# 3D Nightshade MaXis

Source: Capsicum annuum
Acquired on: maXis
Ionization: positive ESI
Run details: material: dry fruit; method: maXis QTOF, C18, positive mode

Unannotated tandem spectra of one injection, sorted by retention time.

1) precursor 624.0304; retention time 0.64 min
picco 622.0287: 100
picco 540.0050: 16
picco 477.9884: 10
picco 393.9705: 6
picco 558.0140: 5
picco 455.9883: 5
picco 475.9922: 4
picco 415.9753: 3
picco 331.9544: 3
picco 541.0062: 3
picco 624.0323: 3
picco 413.9836: 3
picco 289.9411: 3
picco 125.9952: 2

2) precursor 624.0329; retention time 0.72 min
picco 622.0291: 100
picco 540.0066: 15
picco 558.0158: 10
picco 477.9907: 8
picco 475.9915: 7
picco 455.9864: 7
picco 393.9683: 4
picco 624.0328: 4
picco 413.9763: 3
picco 541.0032: 3
picco 415.9745: 3
picco 457.9794: 2
picco 351.9601: 2
picco 333.9479: 2

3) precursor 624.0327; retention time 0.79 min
picco 622.0283: 100
picco 540.0059: 13
picco 477.9892: 6
picco 475.9941: 4
picco 558.0192: 4
picco 415.9752: 3
picco 393.9710: 3
picco 624.0306: 3
picco 331.9528: 3
picco 413.9790: 3
picco 455.9892: 2
picco 541.0070: 2
picco 351.9592: 2
picco 289.9422: 2

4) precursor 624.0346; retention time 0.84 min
picco 622.0290: 100
picco 540.0050: 16
picco 558.0157: 5
picco 477.9901: 5
picco 455.9876: 4
picco 393.9695: 3
picco 413.9759: 3
picco 475.9907: 3
picco 351.9594: 3
picco 624.0319: 2
picco 415.9711: 2
picco 289.9446: 2
picco 331.9534: 2
picco 353.9539: 2

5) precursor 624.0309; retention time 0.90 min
picco 622.0292: 100
picco 540.0059: 22
picco 477.9908: 8
picco 393.9691: 5
picco 558.0140: 4
picco 455.9866: 4
picco 413.9776: 4
picco 475.9895: 4
picco 415.9739: 3
picco 331.9550: 3
picco 391.9760: 3
picco 624.0325: 2
picco 541.0065: 2
picco 125.9924: 2

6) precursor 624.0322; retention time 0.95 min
picco 622.0295: 100
picco 540.0058: 13
picco 558.0155: 7
picco 477.9876: 6
picco 393.9708: 5
picco 475.9908: 4
picco 415.9713: 3
picco 455.9852: 2
picco 624.0300: 2
picco 309.9477: 2
picco 413.9752: 2
picco 395.9649: 2
picco 541.0104: 2
picco 331.9493: 2

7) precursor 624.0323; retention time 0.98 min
picco 622.0290: 100
picco 540.0060: 15
picco 558.0155: 7
picco 393.9709: 6
picco 477.9895: 5
picco 455.9855: 4
picco 413.9737: 4
picco 475.9929: 4
picco 624.0339: 3
picco 415.9758: 3
picco 541.0112: 2
picco 331.9567: 2
picco 289.9431: 2
picco 287.9429: 2

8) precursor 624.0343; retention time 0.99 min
picco 622.0287: 100
picco 540.0063: 18
picco 477.9882: 6
picco 393.9702: 6
picco 455.9863: 5
picco 331.9551: 5
picco 558.0150: 5
picco 475.9939: 4
picco 413.9772: 4
picco 624.0341: 3
picco 289.9435: 2
picco 269.9376: 2
picco 457.9755: 2
picco 541.0078: 2

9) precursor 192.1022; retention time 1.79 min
picco 192.1017: 100
picco 150.0908: 22
picco 181.0705: 7
picco 134.0593: 7
picco 164.0718: 6

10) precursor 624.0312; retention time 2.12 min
picco 622.0281: 100
picco 540.0057: 20
picco 477.9886: 7
picco 393.9691: 4
picco 558.0132: 4
picco 415.9724: 3
picco 541.0085: 3
picco 475.9916: 3
picco 331.9513: 3
picco 413.9770: 3
picco 624.0359: 3
picco 455.9897: 3
picco 289.9448: 2
picco 351.9555: 2

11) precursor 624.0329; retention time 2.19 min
picco 622.0292: 100
picco 540.0062: 11
picco 477.9875: 7
picco 558.0134: 6
picco 455.9882: 5
picco 475.9935: 4
picco 393.9677: 4
picco 624.0361: 3
picco 125.9919: 2
picco 415.9718: 2
picco 413.9763: 2
picco 541.0192: 2
picco 331.9526: 2
picco 292.9250: 2

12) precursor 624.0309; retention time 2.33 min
picco 622.0280: 100
picco 540.0046: 14
picco 477.9879: 6
picco 558.0158: 6
picco 475.9939: 5
picco 393.9705: 4
picco 413.9790: 3
picco 455.9836: 3
picco 415.9718: 3
picco 624.0344: 2
picco 331.9510: 2
picco 351.9616: 2
picco 309.9578: 2
picco 287.9482: 2

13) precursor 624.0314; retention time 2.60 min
picco 622.0285: 100
picco 540.0070: 16
picco 477.9883: 9
picco 558.0178: 8
picco 393.9673: 5
picco 624.0323: 5
picco 475.9925: 5
picco 331.9548: 4
picco 415.9692: 4
picco 177.0543: 4
picco 455.9880: 3
picco 541.0061: 3
picco 413.9756: 3
picco 289.9446: 2

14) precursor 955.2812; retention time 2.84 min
picco 489.1357: 100
picco 490.1406: 14
picco 491.1443: 11
picco 151.0403: 5

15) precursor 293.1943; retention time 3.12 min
picco 230.1067: 100
picco 212.0957: 72
picco 194.0859: 68
picco 248.1141: 43
picco 239.1058: 23
picco 257.1196: 19
picco 202.1250: 17
picco 193.1218: 13
picco 231.1084: 13
picco 211.1270: 12
picco 195.0901: 10
picco 207.1333: 10
picco 213.0998: 10
picco 139.0429: 9

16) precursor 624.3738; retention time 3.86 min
picco 622.0281: 100
picco 540.0049: 24
picco 477.9886: 10
picco 558.0179: 7
picco 393.9708: 6
picco 331.9525: 5
picco 415.9680: 5
picco 475.9946: 4
picco 541.0079: 4
picco 289.9446: 4
picco 413.9751: 4
picco 353.9523: 3
picco 455.9917: 3
picco 290.9279: 3

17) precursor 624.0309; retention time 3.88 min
picco 622.0289: 100
picco 540.0048: 17
picco 558.0153: 8
picco 477.9870: 7
picco 455.9869: 5
picco 624.0287: 4
picco 541.0034: 4
picco 475.9943: 4
picco 393.9726: 3
picco 331.9550: 3
picco 415.9711: 3
picco 351.9588: 3
picco 413.9766: 3
picco 457.9805: 2

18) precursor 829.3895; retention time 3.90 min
picco 250.1556: 100
picco 338.1875: 22
picco 251.1591: 20
picco 310.1907: 14
picco 146.0603: 12
picco 137.0728: 9
picco 363.0886: 8
picco 356.1945: 7
picco 829.3893: 6
picco 365.1056: 5
picco 120.0841: 5
picco 311.1955: 5
picco 293.1284: 5
picco 429.1844: 4

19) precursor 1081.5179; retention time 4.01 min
picco 177.0551: 100
picco 178.0581: 17
picco 305.1054: 16
picco 145.0288: 10
picco 243.0980: 10
picco 137.0604: 7
picco 231.0668: 7
picco 323.1130: 6
picco 213.1281: 5

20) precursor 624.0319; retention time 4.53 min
picco 622.0278: 100
picco 540.0065: 16
picco 558.0151: 7
picco 455.9840: 7
picco 475.9925: 5
picco 477.9885: 5
picco 351.9592: 5
picco 393.9699: 4
picco 624.0312: 3
picco 331.9556: 3
picco 413.9703: 3
picco 333.9442: 3
picco 541.0070: 3
picco 290.9264: 2

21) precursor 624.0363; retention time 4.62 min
picco 622.0288: 100
picco 540.0046: 16
picco 477.9886: 5
picco 558.0154: 5
picco 455.9882: 5
picco 475.9940: 4
picco 541.0060: 4
picco 415.9699: 3
picco 413.9729: 3
picco 624.0318: 3
picco 351.9585: 2
picco 331.9514: 2
picco 393.9676: 2
picco 352.9404: 2

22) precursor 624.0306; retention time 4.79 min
picco 622.0290: 100
picco 540.0053: 15
picco 477.9879: 9
picco 558.0175: 7
picco 393.9701: 6
picco 624.0331: 4
picco 475.9892: 4
picco 331.9523: 4
picco 415.9726: 4
picco 541.0071: 3
picco 125.9916: 3
picco 455.9861: 3
picco 351.9577: 2
picco 559.0129: 2

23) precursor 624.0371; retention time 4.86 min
picco 622.0289: 100
picco 540.0052: 14
picco 558.0146: 7
picco 477.9878: 5
picco 393.9689: 5
picco 475.9900: 4
picco 624.0345: 4
picco 331.9560: 3
picco 455.9876: 3
picco 413.9746: 3
picco 289.9467: 3
picco 290.9301: 2
picco 541.0118: 2
picco 415.9686: 2

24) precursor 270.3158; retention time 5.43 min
picco 270.3162: 100
picco 158.1907: 25

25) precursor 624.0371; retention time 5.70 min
picco 622.0278: 100
picco 540.0052: 13
picco 477.9854: 8
picco 558.0150: 5
picco 455.9877: 5
picco 393.9711: 4
picco 624.0306: 3
picco 475.9917: 3
picco 413.9794: 3
picco 331.9530: 3
picco 415.9744: 3
picco 289.9418: 2
picco 541.0130: 2
picco 457.9797: 2

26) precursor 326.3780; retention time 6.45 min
picco 326.3782: 100
picco 186.2215: 14

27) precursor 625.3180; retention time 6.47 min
picco 622.0294: 100
picco 623.0272: 37
picco 191.1085: 25
picco 540.0079: 21
picco 625.3170: 12
picco 393.9708: 10
picco 558.0135: 10
picco 478.9891: 9
picco 413.9724: 8
picco 415.9709: 6
picco 371.1670: 6
picco 477.9892: 6
picco 251.1256: 5
picco 274.9353: 5

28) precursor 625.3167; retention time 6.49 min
picco 622.0308: 100
picco 623.0324: 31
picco 540.0074: 21
picco 191.1068: 12
picco 558.0141: 10
picco 477.9876: 9
picco 251.1286: 9
picco 475.9966: 7
picco 413.9754: 6
picco 155.0721: 6
picco 541.0099: 6
picco 393.9669: 6
picco 411.9802: 6
picco 625.3135: 5

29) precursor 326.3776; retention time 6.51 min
picco 326.3785: 100
picco 186.2205: 16

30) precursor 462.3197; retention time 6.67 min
picco 177.0550: 100
picco 145.0286: 26
picco 178.0589: 17
picco 117.0345: 6
picco 181.1228: 5
picco 350.1585: 4
picco 402.2587: 4

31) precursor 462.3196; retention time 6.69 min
picco 177.0547: 100
picco 145.0283: 18
picco 178.0583: 13
picco 402.2600: 12
picco 208.1323: 11
picco 350.1604: 10
picco 226.1460: 7

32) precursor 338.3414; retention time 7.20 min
picco 336.2534: 100
picco 224.1288: 96
picco 225.1309: 17
picco 195.0896: 7
picco 152.1107: 5

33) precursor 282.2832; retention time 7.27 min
picco 240.2703: 100
picco 282.2807: 40
picco 241.2724: 18
picco 184.2066: 10
picco 170.1907: 8
picco 198.2220: 6
picco 156.1753: 5
picco 226.2171: 4
picco 212.2020: 4
picco 142.1598: 3
picco 111.1180: 3
picco 198.1861: 3
picco 97.1013: 2
picco 240.2324: 2

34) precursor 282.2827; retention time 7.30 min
picco 240.2696: 100
picco 282.2804: 34
picco 241.2723: 17
picco 184.2067: 10
picco 170.1912: 7
picco 226.2172: 5
picco 212.2009: 5
picco 198.2220: 5
picco 156.1751: 5
picco 142.1593: 3
picco 198.1858: 3
picco 184.1712: 3
picco 111.1171: 2
picco 240.2316: 2

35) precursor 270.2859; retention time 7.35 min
picco 270.2835: 100
picco 228.2693: 4
picco 226.2535: 1
picco 102.0923: 1
picco 116.1075: 1
picco 214.2173: 1
picco 158.1552: 1
picco 186.1850: 1

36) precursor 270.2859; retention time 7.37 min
picco 270.2835: 100
picco 228.2688: 3
picco 226.2538: 1
picco 116.1074: 1
picco 102.0922: 1
picco 229.2724: 1

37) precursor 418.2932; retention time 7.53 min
picco 418.2918: 100
picco 306.1681: 18

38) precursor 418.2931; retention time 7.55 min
picco 418.2915: 100
picco 306.1678: 14
picco 416.2769: 5

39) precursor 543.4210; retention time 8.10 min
picco 543.4205: 100
picco 482.3807: 11
picco 370.2544: 11
picco 183.0660: 11
picco 185.0808: 8
picco 156.0656: 7
picco 258.1349: 7
picco 201.0756: 5
picco 240.1262: 5
picco 483.3881: 4
picco 128.0678: 4

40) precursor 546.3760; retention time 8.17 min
picco 546.3742: 100
picco 183.0654: 45
picco 543.4216: 27
picco 544.3622: 23
picco 544.4254: 14
picco 434.2512: 11
picco 165.0559: 10
picco 432.2400: 10
picco 185.0810: 10
picco 489.3153: 9
picco 377.1926: 7
picco 243.0854: 6
picco 139.0772: 6
picco 435.2484: 6

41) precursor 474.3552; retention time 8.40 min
picco 474.3551: 100
picco 362.2298: 16
picco 363.2334: 7

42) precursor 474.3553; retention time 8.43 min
picco 474.3553: 100
picco 362.2304: 16
picco 472.3380: 6
picco 250.1044: 3
picco 363.2332: 3
picco 471.3639: 2
picco 360.2093: 2

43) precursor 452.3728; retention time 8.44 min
picco 413.2664: 100
picco 210.1132: 22
picco 414.2699: 20
picco 301.1423: 19
picco 182.1188: 12
picco 189.0151: 9
picco 136.1124: 7
picco 164.1074: 7
picco 150.0915: 7
picco 155.1059: 6
picco 302.1445: 6
picco 211.1176: 5
picco 171.0078: 4
picco 228.1220: 4

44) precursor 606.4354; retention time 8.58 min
picco 276.1600: 100
picco 258.1495: 92
picco 322.1659: 69
picco 606.4355: 62
picco 336.1815: 56
picco 434.2896: 54
picco 217.1226: 34
picco 235.1326: 34
picco 435.2959: 23
picco 382.1855: 20
picco 494.3098: 14
picco 259.1546: 14
picco 448.2998: 14
picco 364.1728: 13

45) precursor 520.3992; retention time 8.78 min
picco 250.1440: 100
picco 520.3969: 74
picco 278.1400: 31
picco 232.1334: 20
picco 296.1461: 19
picco 191.1073: 17
picco 251.1445: 14
picco 408.2720: 12
picco 209.1165: 11
picco 190.1219: 9
picco 149.0966: 5
picco 279.1434: 5
picco 409.2751: 5
picco 362.2646: 5

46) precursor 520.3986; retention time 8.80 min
picco 250.1441: 100
picco 520.3979: 66
picco 278.1392: 27
picco 296.1509: 22
picco 191.1064: 19
picco 251.1469: 15
picco 408.2733: 13
picco 232.1355: 13
picco 190.1215: 11
picco 149.0966: 8
picco 237.1103: 7
picco 297.1515: 5
picco 409.2764: 5
picco 279.1404: 5

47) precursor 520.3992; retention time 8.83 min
picco 250.1443: 100
picco 520.3996: 49
picco 278.1391: 23
picco 191.1075: 21
picco 296.1486: 17
picco 251.1470: 17
picco 232.1338: 17
picco 408.2741: 12
picco 149.0974: 10
picco 190.1235: 9
picco 209.1167: 8
picco 279.1415: 5
picco 409.2762: 4
picco 208.1317: 3

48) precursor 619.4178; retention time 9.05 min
picco 540.0045: 100
picco 619.4157: 69
picco 393.9700: 57
picco 477.9884: 51
picco 558.0142: 41
picco 475.9893: 33
picco 413.9768: 29
picco 455.9877: 29
picco 411.9775: 28
picco 415.9721: 24
picco 617.4706: 21
picco 331.9545: 20
picco 290.9244: 18
picco 329.9492: 18
